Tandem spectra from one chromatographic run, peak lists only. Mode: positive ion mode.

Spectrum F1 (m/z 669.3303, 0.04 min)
msms = [(652.2212, 100), (650.5995, 6), (339.9638, 27), (295.3297, 70), (277.2475, 9)]

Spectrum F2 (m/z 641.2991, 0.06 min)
msms = [(624.4200, 100), (623.6401, 75), (622.7911, 8), (621.9216, 4), (605.1287, 10), (583.3909, 5), (565.4694, 5), (553.3394, 4), (539.6743, 5), (525.2532, 6), (353.0688, 4), (339.9718, 41), (267.2445, 97), (137.0539, 7)]

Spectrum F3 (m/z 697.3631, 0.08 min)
msms = [(680.2310, 94), (678.9522, 9), (678.2070, 6), (340.0563, 24), (323.2862, 100), (305.2437, 24)]

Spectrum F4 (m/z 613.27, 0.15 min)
msms = [(596.1904, 100), (594.9299, 20), (570.6756, 11), (532.9203, 6), (485.3317, 6), (483.2845, 8), (455.0551, 6), (358.0986, 24), (357.1637, 12), (356.0591, 20), (355.0582, 11), (340.0291, 21), (239.1967, 36), (190.2213, 7)]

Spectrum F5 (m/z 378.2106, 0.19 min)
msms = [(361.1708, 89), (360.3306, 100), (333.1022, 33), (315.1601, 38), (248.2673, 47), (123.1570, 57), (121.0695, 27), (115.0273, 37), (113.1269, 42), (111.0814, 42), (101.0710, 38), (99.0944, 43), (97.1217, 70), (95.1053, 29)]

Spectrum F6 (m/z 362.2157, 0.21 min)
msms = [(345.1872, 100), (344.2242, 10), (330.3138, 10), (318.9251, 9), (317.3014, 18), (299.2036, 20), (181.0575, 13), (156.9417, 11), (123.0272, 12), (113.0505, 16), (111.1224, 9), (101.0619, 11), (99.0423, 20), (93.0456, 8)]

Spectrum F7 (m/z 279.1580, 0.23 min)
msms = [(261.1319, 28), (243.2685, 5), (217.2142, 4), (205.0436, 100), (149.0473, 27)]

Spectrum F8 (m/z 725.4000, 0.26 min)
msms = [(708.2798, 47), (707.0275, 14), (681.2260, 10), (665.1270, 9), (653.5477, 6), (603.6898, 9), (555.9553, 8), (540.4372, 8), (425.2374, 6), (409.2232, 12), (351.2673, 100), (339.9000, 27), (333.3149, 25), (307.0286, 7)]

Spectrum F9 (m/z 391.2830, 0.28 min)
msms = [(374.1600, 13), (373.1307, 28), (355.3995, 5), (345.7531, 6), (337.0945, 6), (306.2711, 5), (279.1359, 97), (277.8396, 8), (261.1065, 22), (260.3286, 6), (166.9466, 27), (149.0115, 100), (95.0338, 5), (71.0314, 18)]

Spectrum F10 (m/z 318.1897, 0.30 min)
msms = [(301.1854, 100), (300.0651, 11), (283.1166, 15), (273.2339, 23), (272.1462, 9), (255.2108, 16), (160.9273, 7), (157.1154, 22), (155.1253, 7), (153.1095, 8), (127.0882, 9), (112.9880, 16), (99.0824, 14), (95.0715, 9)]

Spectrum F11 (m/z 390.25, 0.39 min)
msms = [(373.1842, 17), (372.2701, 21), (355.0267, 9), (346.0437, 15), (345.0728, 100), (330.2736, 21), (327.2136, 87), (326.1660, 12), (309.0504, 14), (306.2356, 12), (169.0217, 10), (167.1441, 9), (123.1109, 11), (113.1003, 14)]

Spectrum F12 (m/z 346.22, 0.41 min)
msms = [(329.3263, 100), (328.2692, 34), (315.2690, 12), (311.0263, 12), (301.1712, 74), (295.1946, 11), (283.1586, 32), (272.2255, 13), (265.1557, 15), (262.2976, 11), (255.2025, 9), (154.9068, 10), (113.0683, 12), (78.0835, 10)]

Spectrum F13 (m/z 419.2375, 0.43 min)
msms = [(403.3169, 100), (385.2112, 48), (378.0380, 17), (375.2182, 36), (374.3716, 22), (359.9224, 21), (357.2430, 67), (299.3055, 23), (290.1990, 65), (267.2769, 20), (157.1457, 28), (141.0948, 21), (127.0382, 23), (99.0941, 24)]

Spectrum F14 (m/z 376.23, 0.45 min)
msms = [(359.1773, 100), (358.2939, 43), (345.8375, 15), (341.1395, 37), (331.1721, 28), (313.1076, 24), (302.2425, 25), (293.2175, 37), (246.2168, 20), (169.1046, 16), (157.0341, 19), (123.0585, 12), (99.1201, 24), (96.9352, 22)]

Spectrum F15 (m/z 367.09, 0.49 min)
msms = [(349.1779, 22), (340.0501, 35), (308.9910, 100), (307.2523, 6)]

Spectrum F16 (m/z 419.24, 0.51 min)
msms = [(402.1994, 49), (401.2061, 100), (393.0170, 19), (382.9753, 21), (375.0199, 30), (374.1155, 16), (363.2830, 18), (358.9985, 39), (346.9511, 17), (337.3831, 19), (321.1070, 18), (293.0515, 21), (275.0434, 66), (127.0578, 29)]

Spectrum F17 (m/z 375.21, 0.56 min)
msms = [(359.2902, 9), (358.2481, 100), (357.1944, 53), (340.1170, 14), (334.7633, 8), (331.1364, 19), (314.9560, 13), (312.3692, 11), (302.2063, 36), (293.1674, 71), (287.1802, 16), (270.3409, 29), (262.9837, 11), (209.2357, 8)]

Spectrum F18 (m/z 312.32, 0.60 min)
msms = [(295.2335, 63), (294.2581, 100), (292.2628, 14), (271.9873, 23), (271.3387, 16), (266.2818, 20), (254.3145, 19), (241.1959, 14), (239.1689, 19), (209.2254, 20), (191.1779, 19), (173.1344, 19), (142.9839, 14), (123.1015, 21)]

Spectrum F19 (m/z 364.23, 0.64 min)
msms = [(347.2724, 47), (346.3194, 100), (345.4041, 42), (338.9276, 26), (319.3069, 41), (302.3571, 23), (301.3189, 26), (277.0719, 30), (251.2617, 37), (203.2000, 26), (185.0065, 21), (137.0485, 29), (115.1215, 73), (101.0800, 22)]

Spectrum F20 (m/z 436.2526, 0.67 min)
msms = [(419.3174, 75), (418.3811, 81), (401.2746, 20), (391.3668, 100), (388.3316, 13), (376.9946, 20), (362.0853, 13), (307.1028, 13), (306.1471, 41), (234.2051, 13), (223.1350, 20), (139.0286, 14), (113.0622, 33), (109.0624, 15)]

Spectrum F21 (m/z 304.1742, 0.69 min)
msms = [(287.1349, 100), (269.1704, 14), (259.1425, 18), (245.0595, 7), (241.2184, 25), (231.9684, 7), (218.8955, 8), (169.0819, 15), (141.1792, 9), (137.1025, 9), (127.0622, 7), (115.0127, 6), (113.0405, 8), (99.1173, 17)]

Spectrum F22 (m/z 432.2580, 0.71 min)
msms = [(416.2486, 97), (415.2092, 100), (398.3756, 22), (389.2237, 24), (388.2954, 48), (370.2761, 22), (359.0251, 21), (345.2854, 19), (320.8889, 35), (306.9717, 21), (303.2565, 20), (289.1379, 29), (275.1933, 27), (85.1172, 32)]

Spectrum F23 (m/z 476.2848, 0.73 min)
msms = [(460.2775, 43), (459.1382, 100), (441.3763, 11), (434.1901, 10), (433.2782, 14), (432.2139, 12), (431.3445, 16), (421.2348, 15), (420.2845, 12), (417.0288, 26), (403.2978, 18), (357.2406, 12), (347.2810, 15), (329.3630, 12)]

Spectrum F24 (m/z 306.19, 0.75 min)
msms = [(289.2417, 100), (288.2024, 23), (278.1982, 16), (271.2740, 16), (265.0297, 10), (262.0123, 9), (260.2521, 9), (246.9944, 8), (243.1167, 34), (207.0507, 6), (169.0855, 6), (157.1466, 10), (125.1631, 15), (101.1299, 16)]

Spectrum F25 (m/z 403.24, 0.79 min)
msms = [(386.1202, 44), (385.1224, 100), (375.2238, 14), (358.1686, 44), (357.0983, 16), (344.9008, 13), (342.9377, 23), (329.1085, 37), (320.8616, 31), (313.1183, 17), (293.2945, 14), (271.0832, 12), (242.9325, 12), (211.1536, 13)]

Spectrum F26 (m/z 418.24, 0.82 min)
msms = [(401.3263, 100), (383.2564, 19), (373.1657, 42), (358.0949, 22), (355.1760, 34), (349.2981, 9), (341.2170, 17), (337.2654, 22), (257.0495, 10), (183.1358, 9), (169.0969, 9), (155.0543, 11), (113.0918, 14), (99.1211, 14)]

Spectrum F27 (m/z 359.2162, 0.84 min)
msms = [(342.1101, 49), (341.1592, 100), (329.3180, 22), (320.9263, 16), (315.1300, 24), (314.3635, 37), (296.2507, 19), (287.2126, 18), (271.2080, 31), (261.1768, 13), (219.0489, 29), (200.9724, 14), (181.1571, 15), (97.0870, 18)]

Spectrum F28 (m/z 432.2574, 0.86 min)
msms = [(415.2517, 100), (414.4047, 21), (387.2722, 15), (381.2174, 8), (369.2168, 13), (351.2007, 6), (344.0627, 9), (320.8962, 8), (302.2361, 10), (227.2027, 6), (213.2502, 8), (171.1652, 7), (113.1005, 7), (99.1152, 14)]

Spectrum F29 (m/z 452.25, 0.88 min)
msms = [(435.2959, 71), (434.2228, 100), (417.2327, 48), (412.0341, 17), (409.0435, 29), (406.2396, 18), (393.0579, 39), (391.3291, 19), (339.2179, 21), (305.9759, 25), (209.0752, 38), (111.1175, 23), (99.0932, 18), (97.0680, 42)]

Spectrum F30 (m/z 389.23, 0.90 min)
msms = [(372.2229, 100), (371.1276, 91), (361.1645, 17), (354.3244, 19), (344.0860, 21), (342.9118, 16), (328.1258, 14), (326.2115, 18), (303.3262, 17), (295.1882, 18), (291.2459, 19), (259.1759, 17), (198.0985, 17), (188.0860, 16)]

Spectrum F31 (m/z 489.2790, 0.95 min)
msms = [(481.4237, 28), (472.3552, 51), (471.7542, 90), (471.0367, 100), (465.5454, 28), (444.4826, 27), (433.2186, 54), (431.3218, 33), (429.1979, 26), (426.1362, 34), (401.2971, 63), (369.2388, 45), (163.1109, 29), (123.0651, 29)]

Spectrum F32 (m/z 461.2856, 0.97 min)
msms = [(444.2731, 100), (443.3132, 65), (429.3674, 15), (416.7567, 36), (403.1913, 27), (400.8316, 16), (398.0594, 16), (339.9223, 16), (331.1052, 23), (329.0783, 22), (321.2265, 26), (303.1792, 34), (289.2096, 42), (141.1874, 17)]

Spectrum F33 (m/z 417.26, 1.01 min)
msms = [(400.1419, 100), (399.0891, 77), (382.2301, 38), (375.1366, 24), (373.2067, 24), (361.2512, 37), (359.1842, 33), (357.1051, 32), (354.2993, 15), (343.2065, 14), (333.1467, 29), (329.2061, 22), (319.9065, 22), (285.2449, 15)]

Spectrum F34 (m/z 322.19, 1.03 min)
msms = [(305.2716, 100), (303.6925, 48), (299.1809, 17), (287.1295, 36), (280.2320, 17), (278.8685, 15), (277.2540, 50), (264.1498, 26), (263.2057, 15), (262.0753, 15), (258.9821, 24), (245.2279, 28), (227.1157, 17), (209.0476, 14)]

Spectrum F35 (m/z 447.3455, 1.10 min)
msms = [(431.1017, 8), (430.2262, 12), (429.1948, 14), (307.2083, 22), (289.1212, 100), (288.1139, 10), (149.0083, 6), (99.0628, 24)]

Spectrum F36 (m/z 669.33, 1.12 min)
msms = [(652.3589, 100), (651.5408, 46), (648.6620, 7), (639.2089, 7), (633.8453, 8), (570.9760, 11), (523.4842, 7), (511.0793, 6), (411.2985, 8), (368.1433, 12), (340.0665, 21), (295.3162, 82), (277.2635, 17), (263.1442, 8)]

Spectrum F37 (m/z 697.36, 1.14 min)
msms = [(680.4379, 100), (679.1410, 29), (678.2669, 6), (654.0478, 10), (652.9025, 7), (639.1835, 10), (637.0752, 18), (627.3636, 11), (567.3211, 16), (542.7276, 7), (340.0753, 27), (323.3764, 92), (321.1665, 9), (305.3773, 29)]

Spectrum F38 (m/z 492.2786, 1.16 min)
msms = [(476.4086, 31), (475.4004, 100), (474.7821, 18), (463.3182, 16), (448.6833, 21), (432.9792, 28), (430.9352, 10), (430.2665, 13), (405.1699, 25), (393.3660, 11), (391.1470, 22), (380.3091, 11), (291.2144, 13), (251.2733, 12)]

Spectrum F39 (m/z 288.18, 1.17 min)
msms = [(270.2440, 7), (227.2001, 40), (216.9100, 4), (203.9861, 5), (201.0126, 5), (186.9107, 5), (132.1501, 4), (106.0857, 100), (101.1001, 5)]

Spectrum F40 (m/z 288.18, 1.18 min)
msms = [(271.1513, 80), (270.3279, 34), (253.2310, 21), (228.2112, 7), (202.9892, 8), (164.8936, 13), (153.1576, 10), (127.1710, 7), (125.0609, 13), (123.1220, 16), (121.1191, 21), (106.1233, 100), (101.1196, 10), (88.1002, 23)]

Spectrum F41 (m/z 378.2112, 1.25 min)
msms = [(361.1675, 89), (360.1727, 100), (333.2311, 32), (315.3048, 38), (248.3050, 40), (183.2347, 31), (157.1177, 28), (141.1003, 55), (123.1316, 62), (115.0529, 81), (113.0870, 67), (111.0988, 39), (101.1079, 44), (99.1382, 69)]

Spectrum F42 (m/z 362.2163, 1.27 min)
msms = [(345.2810, 100), (318.3447, 8), (317.3000, 16), (302.1256, 13), (299.1857, 11), (271.2182, 8), (246.2454, 8), (232.1551, 9), (211.2514, 9), (181.0581, 8), (113.1146, 8), (111.1100, 12), (101.0468, 15), (99.1240, 18)]

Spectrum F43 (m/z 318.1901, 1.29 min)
msms = [(301.1558, 100), (300.3080, 18), (283.2237, 13), (273.1860, 13), (243.1588, 11), (169.1366, 8), (165.1600, 6), (157.1035, 19), (141.1599, 6), (125.0791, 7), (123.1461, 7), (113.1293, 17), (111.1387, 10), (97.0889, 12)]

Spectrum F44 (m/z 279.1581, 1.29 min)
msms = [(279.1554, 30), (149.1337, 10), (149.0229, 100), (100.0450, 7)]

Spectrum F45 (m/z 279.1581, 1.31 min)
msms = [(261.2013, 16), (243.1983, 5), (219.1854, 5), (205.0398, 100), (149.1291, 17)]

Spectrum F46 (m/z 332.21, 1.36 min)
msms = [(315.1442, 100), (314.1014, 21), (304.2811, 4), (297.2195, 13), (287.3315, 26), (269.2064, 17), (255.1446, 9), (254.1422, 5), (227.0927, 11), (213.2644, 5), (185.1880, 4), (135.0831, 6), (101.1251, 5)]

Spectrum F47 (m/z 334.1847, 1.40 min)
msms = [(317.1895, 90), (316.2923, 100), (306.2174, 13), (301.0888, 14), (289.2255, 27), (225.0892, 16), (189.2448, 18), (183.1697, 19), (171.2092, 22), (157.1345, 26), (131.0540, 13), (113.1312, 25), (109.1043, 38), (101.1225, 34)]

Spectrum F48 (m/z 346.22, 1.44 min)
msms = [(329.2727, 100), (328.3312, 26), (301.2746, 22), (295.2947, 7), (286.8708, 5), (285.0537, 10), (283.2014, 14), (269.2880, 12), (266.2622, 6), (219.0392, 9), (181.1209, 6), (171.1337, 6), (113.1324, 21), (87.0649, 6)]

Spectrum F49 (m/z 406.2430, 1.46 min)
msms = [(389.1970, 100), (388.2137, 61), (371.1546, 15), (362.1064, 25), (361.1165, 19), (343.1746, 40), (305.2902, 14), (284.8474, 13), (276.2690, 54), (187.2119, 14), (183.1734, 17), (157.1493, 18), (139.0370, 20), (113.0524, 26)]

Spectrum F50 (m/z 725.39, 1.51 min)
msms = [(708.4210, 77), (707.1321, 24), (681.7786, 20), (660.8083, 18), (639.6641, 16), (627.4242, 21), (595.4768, 14), (592.4161, 14), (585.1765, 26), (580.9493, 15), (391.4049, 13), (351.3741, 100), (345.3596, 14), (340.2503, 38)]

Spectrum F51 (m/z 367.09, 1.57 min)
msms = [(349.2088, 42), (340.0786, 36), (309.0220, 100), (307.1444, 8), (265.2005, 7)]

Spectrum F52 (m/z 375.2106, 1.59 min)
msms = [(358.3327, 93), (357.1473, 100), (347.3515, 25), (339.1739, 29), (330.1930, 44), (317.2567, 62), (315.0806, 25), (303.1382, 28), (297.2921, 27), (276.9403, 27), (270.2419, 45), (263.2048, 30), (247.2693, 25), (237.0511, 27)]

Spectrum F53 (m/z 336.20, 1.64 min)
msms = [(319.2116, 57), (318.1936, 100), (312.8236, 9), (291.3156, 28), (261.3072, 17), (218.0946, 7), (187.1437, 8), (181.1990, 11), (179.1800, 7), (155.1803, 13), (151.1231, 9), (137.0369, 8), (123.0861, 8), (97.1118, 10)]

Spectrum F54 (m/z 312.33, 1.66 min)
msms = [(295.1812, 100), (294.2705, 84), (284.3382, 29), (274.9762, 11), (271.2793, 19), (257.9861, 11), (254.0340, 18), (252.3078, 22), (234.1687, 12), (195.1644, 13), (181.1236, 21), (168.0249, 11), (124.1352, 10), (91.0738, 14)]

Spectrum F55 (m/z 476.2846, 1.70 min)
msms = [(460.3251, 66), (459.3237, 100), (432.7410, 16), (421.1544, 12), (419.2321, 15), (414.3872, 14), (402.3505, 15), (396.8378, 12), (389.1569, 16), (379.1291, 10), (289.0070, 10), (273.2184, 11), (213.1417, 10), (181.1138, 16)]

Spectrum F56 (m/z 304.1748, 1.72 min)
msms = [(287.1166, 100), (286.2703, 32), (269.2023, 17), (259.2705, 28), (241.1346, 28), (240.0931, 8), (229.9563, 7), (211.0995, 8), (169.2118, 12), (115.1461, 11), (113.0393, 7), (111.1140, 10), (101.0378, 9), (97.0840, 13)]

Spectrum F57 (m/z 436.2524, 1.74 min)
msms = [(419.2571, 67), (418.4537, 97), (401.2774, 30), (396.0395, 18), (391.2807, 100), (383.1403, 16), (378.3727, 16), (376.4433, 19), (373.1359, 19), (333.2424, 16), (306.0739, 17), (157.1017, 20), (137.0978, 24), (123.1083, 19)]

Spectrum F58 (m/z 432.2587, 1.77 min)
msms = [(417.2761, 100), (416.2502, 44), (399.2165, 13), (389.3005, 25), (383.3700, 9), (374.2277, 10), (371.3008, 26), (353.2461, 10), (321.0278, 10), (169.1340, 12), (167.0904, 12), (157.0827, 10), (111.0711, 15), (99.1280, 12)]

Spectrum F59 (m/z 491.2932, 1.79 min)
msms = [(475.3825, 48), (474.5163, 100), (457.2967, 28), (447.3372, 23), (432.2629, 34), (429.4851, 22), (415.1293, 14), (362.4388, 19), (348.2390, 15), (288.2624, 15), (169.0060, 19), (157.1547, 21), (123.1092, 24), (113.1259, 18)]

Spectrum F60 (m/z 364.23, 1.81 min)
msms = [(347.1161, 55), (346.2154, 100), (329.9812, 12), (328.9361, 18), (318.9532, 15), (251.1832, 18), (169.0074, 13), (156.9828, 19), (155.1194, 13), (123.0932, 20), (115.0304, 18), (113.0597, 24), (101.0253, 20), (99.1336, 22)]

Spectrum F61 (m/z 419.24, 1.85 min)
msms = [(402.2303, 94), (401.1140, 100), (384.1523, 25), (378.9676, 21), (375.0992, 27), (374.3693, 56), (359.7784, 26), (358.9976, 62), (333.0244, 30), (293.3509, 22), (275.2986, 54), (271.0338, 24), (253.0556, 32), (191.1759, 38)]

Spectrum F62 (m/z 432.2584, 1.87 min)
msms = [(416.2284, 100), (415.0512, 45), (397.2552, 30), (392.8992, 22), (389.2661, 13), (387.2837, 20), (369.8180, 17), (345.3041, 15), (307.3296, 15), (289.0679, 26), (275.1560, 14), (141.1796, 25), (127.0829, 21), (99.0823, 15)]

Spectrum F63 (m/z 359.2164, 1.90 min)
msms = [(342.9168, 13), (342.2806, 35), (341.2979, 100), (325.1615, 14), (316.6681, 26), (314.3751, 15), (311.2792, 14), (301.0432, 26), (283.1468, 19), (251.1105, 14), (215.1371, 13), (211.1292, 14), (203.2214, 32), (108.0939, 15)]

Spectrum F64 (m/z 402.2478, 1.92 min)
msms = [(386.1793, 47), (385.0870, 100), (377.0041, 18), (359.2967, 14), (347.1526, 21), (345.9271, 14), (326.0997, 12), (305.2616, 34), (283.2137, 11), (271.2501, 17), (235.2560, 11), (227.0974, 14), (193.2489, 11), (137.1385, 14)]

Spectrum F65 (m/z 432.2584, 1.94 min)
msms = [(415.3723, 100), (397.1851, 17), (387.2277, 16), (381.2938, 6), (373.3047, 6), (372.0918, 8), (369.3067, 8), (323.0929, 5), (321.1548, 7), (302.3038, 9), (285.3245, 7), (260.1182, 8), (143.1360, 6), (113.0368, 9)]

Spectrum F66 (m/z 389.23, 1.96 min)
msms = [(372.2584, 100), (371.3410, 99), (354.2568, 35), (353.2351, 26), (346.1019, 18), (345.3021, 29), (343.2947, 24), (326.3000, 44), (299.2821, 22), (290.9325, 17), (221.1171, 21), (183.1500, 17), (167.0829, 24), (149.1513, 19)]

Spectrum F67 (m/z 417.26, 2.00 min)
msms = [(400.1725, 89), (399.1877, 100), (381.1255, 12), (373.2152, 17), (372.1620, 20), (361.3212, 31), (357.0356, 20), (354.3405, 12), (353.2258, 14), (343.2363, 13), (269.0842, 14), (221.0944, 12), (169.2105, 12), (121.1120, 11)]

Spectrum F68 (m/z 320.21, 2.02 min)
msms = [(303.1778, 100), (302.3101, 36), (284.9632, 9), (278.9009, 18), (275.2431, 31), (262.3035, 7), (260.2914, 10), (257.0844, 11), (243.2920, 8), (217.2100, 7), (125.0646, 9), (115.1489, 16), (113.0819, 13), (97.1059, 14)]

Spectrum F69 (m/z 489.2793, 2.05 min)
msms = [(480.8895, 19), (472.1845, 64), (471.1544, 100), (454.4272, 32), (428.9224, 18), (426.1435, 28), (423.1104, 19), (401.1668, 18), (391.0167, 47), (359.2079, 26), (341.1453, 21), (333.2019, 28), (267.3085, 26), (251.1851, 20)]

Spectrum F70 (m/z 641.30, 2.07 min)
msms = [(624.2484, 100), (623.0484, 24), (596.2974, 7), (575.9396, 13), (559.3856, 8), (512.1937, 12), (497.5516, 8), (471.2650, 7), (453.3012, 13), (397.1767, 9), (340.0756, 15), (279.2293, 11), (267.3332, 32), (232.2898, 9)]

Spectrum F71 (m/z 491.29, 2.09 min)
msms = [(474.2418, 51), (473.3132, 100), (457.2477, 18), (446.3863, 16), (433.2956, 37), (424.3052, 24), (418.7986, 16), (417.2865, 16), (403.3009, 26), (391.2602, 18), (370.3109, 16), (365.4095, 37), (235.2731, 17), (122.9595, 32)]

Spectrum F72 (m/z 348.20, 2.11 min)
msms = [(331.1885, 100), (330.2696, 46), (313.2351, 36), (312.3611, 25), (303.2686, 36), (298.9927, 16), (285.1312, 26), (271.1341, 23), (267.0960, 14), (235.1647, 14), (232.1205, 12), (188.8155, 11), (169.0690, 45), (113.1545, 16)]

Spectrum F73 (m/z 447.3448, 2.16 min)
msms = [(430.8917, 37), (429.5068, 13), (403.1112, 8), (389.0207, 4), (307.1468, 39), (289.1989, 100), (141.1079, 96)]

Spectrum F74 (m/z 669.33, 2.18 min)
msms = [(653.3167, 6), (652.3642, 83), (651.4951, 50), (624.7266, 7), (581.7723, 6), (565.4838, 7), (517.3670, 6), (441.7146, 10), (386.3002, 6), (370.2212, 6), (340.1091, 36), (295.3217, 100), (267.1811, 6), (153.0786, 6)]

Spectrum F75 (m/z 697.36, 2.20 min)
msms = [(688.2243, 6), (680.3126, 84), (678.6912, 23), (653.5027, 11), (611.0669, 6), (567.3803, 5), (559.0120, 6), (430.9725, 6), (395.4585, 8), (369.2693, 7), (340.0325, 15), (323.3844, 100), (305.3820, 22), (233.2875, 6)]

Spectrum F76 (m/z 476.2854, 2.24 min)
msms = [(459.2534, 100), (458.4133, 26), (441.2290, 25), (431.4464, 14), (423.3417, 9), (420.3315, 12), (416.1393, 8), (413.3186, 23), (346.2890, 21), (237.1103, 11), (231.1670, 10), (169.1002, 20), (157.1266, 7), (121.0619, 8)]

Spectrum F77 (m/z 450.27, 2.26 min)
msms = [(433.2677, 100), (432.2383, 46), (415.3911, 26), (414.3473, 21), (405.2008, 30), (397.2059, 28), (387.0466, 33), (369.3474, 21), (355.2096, 17), (350.3237, 18), (320.3659, 36), (245.2364, 23), (169.1174, 18), (123.0256, 21)]

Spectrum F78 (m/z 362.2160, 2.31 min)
msms = [(345.2458, 100), (344.1743, 24), (327.1880, 21), (317.2903, 30), (315.9123, 9), (302.2793, 7), (299.1972, 16), (285.3333, 5), (283.2195, 8), (217.2359, 5), (157.1652, 16), (142.9673, 6), (125.1214, 7), (123.0474, 8)]

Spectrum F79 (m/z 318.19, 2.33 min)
msms = [(301.1177, 100), (300.1797, 7), (283.2220, 15), (273.2556, 12), (255.1920, 12), (227.2061, 7), (157.1474, 20), (127.0269, 7), (113.1322, 24), (111.1359, 7), (101.0544, 8), (99.1299, 11), (97.1258, 17), (95.1030, 8)]

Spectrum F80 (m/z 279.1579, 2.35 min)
msms = [(262.1962, 4), (261.1509, 23), (233.2451, 4), (221.1487, 6), (205.0602, 100), (149.0292, 21)]

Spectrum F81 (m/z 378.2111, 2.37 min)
msms = [(362.1747, 23), (361.1628, 100), (333.3157, 20), (319.0484, 22), (305.2317, 8), (291.2499, 6), (267.2554, 11), (265.1671, 7), (221.1038, 7), (209.0209, 18), (191.2409, 10), (133.0911, 6), (111.1155, 6), (99.0922, 7)]

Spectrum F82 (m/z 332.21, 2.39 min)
msms = [(315.2103, 100), (314.1633, 47), (297.1137, 8), (290.7382, 5), (287.0453, 32), (272.2873, 5), (269.1660, 22), (255.1852, 8), (251.1639, 4), (237.0945, 5), (227.2113, 11), (187.1778, 5), (185.1660, 10), (169.1567, 6)]

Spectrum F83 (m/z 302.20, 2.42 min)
msms = [(285.1008, 100), (284.2191, 10), (266.8426, 7), (227.1776, 8), (157.1024, 5)]

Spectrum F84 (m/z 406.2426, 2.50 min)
msms = [(389.1853, 100), (388.3175, 62), (361.2504, 11), (346.1797, 16), (343.2675, 31), (285.3531, 14), (276.2758, 71), (215.2139, 12), (187.2056, 24), (179.1682, 11), (157.0313, 39), (123.1296, 24), (111.0653, 12), (101.1141, 13)]

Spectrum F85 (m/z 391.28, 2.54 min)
msms = [(374.2718, 12), (279.2387, 100), (261.1409, 13), (167.1036, 24), (149.0227, 83), (113.1406, 29)]

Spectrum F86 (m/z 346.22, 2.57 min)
msms = [(329.1421, 100), (328.3105, 15), (311.0251, 16), (301.1218, 21), (295.2795, 12), (283.1988, 10), (265.1942, 9), (241.1674, 14), (218.9963, 9), (194.0872, 10), (169.1373, 8), (154.9233, 10), (139.0613, 8), (112.9184, 24)]

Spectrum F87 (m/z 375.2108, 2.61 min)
msms = [(358.2165, 70), (357.2927, 100), (340.1630, 31), (330.3512, 19), (329.2932, 18), (316.1353, 12), (312.3811, 12), (278.7888, 20), (277.1642, 12), (263.2281, 14), (247.1127, 13), (229.1549, 10), (125.1105, 9), (111.0724, 10)]

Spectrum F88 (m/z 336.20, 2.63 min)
msms = [(319.2850, 56), (318.2518, 100), (300.2771, 16), (291.1373, 15), (274.3242, 6), (220.1747, 10), (194.1762, 6), (185.0145, 16), (182.1586, 6), (180.1900, 14), (123.0735, 9), (101.0829, 6), (100.1164, 12), (93.0677, 10)]

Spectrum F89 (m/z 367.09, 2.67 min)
msms = [(359.3900, 10), (350.0851, 12), (349.2141, 100), (348.2550, 8), (340.1642, 19), (331.3650, 16), (323.2224, 14), (321.1886, 8), (309.0010, 58), (279.1139, 10), (270.0075, 13), (268.9401, 45), (249.1977, 13), (193.1604, 9)]

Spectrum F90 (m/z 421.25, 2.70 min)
msms = [(413.3250, 28), (412.5014, 100), (404.2731, 33), (403.2978, 85), (385.2935, 5), (378.3321, 8), (377.3221, 8), (376.3335, 26), (375.3313, 5), (365.2438, 8), (359.3899, 5), (320.2691, 6), (319.2231, 9), (295.1532, 5)]

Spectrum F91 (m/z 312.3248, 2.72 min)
msms = [(295.1089, 49), (294.0943, 100), (285.0991, 5), (284.1510, 9), (280.1273, 11), (277.2349, 9), (276.2410, 8), (267.1627, 10), (266.2586, 8), (256.1148, 11), (255.0513, 5), (254.1279, 77), (239.1987, 6), (210.1851, 8)]

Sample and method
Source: Homo sapiens
Acquired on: LTQ Orbitrap Velos
Study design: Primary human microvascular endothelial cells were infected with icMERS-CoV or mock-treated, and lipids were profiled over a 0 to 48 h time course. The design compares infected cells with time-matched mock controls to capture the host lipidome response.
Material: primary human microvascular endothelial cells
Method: lipidomics, positive mode, HSS T3 column, LTQ Orbitrap Velos
Extract: MPLEx chloroform phase (lipids)
Treatment: mock infection
Time: 12 h
Project: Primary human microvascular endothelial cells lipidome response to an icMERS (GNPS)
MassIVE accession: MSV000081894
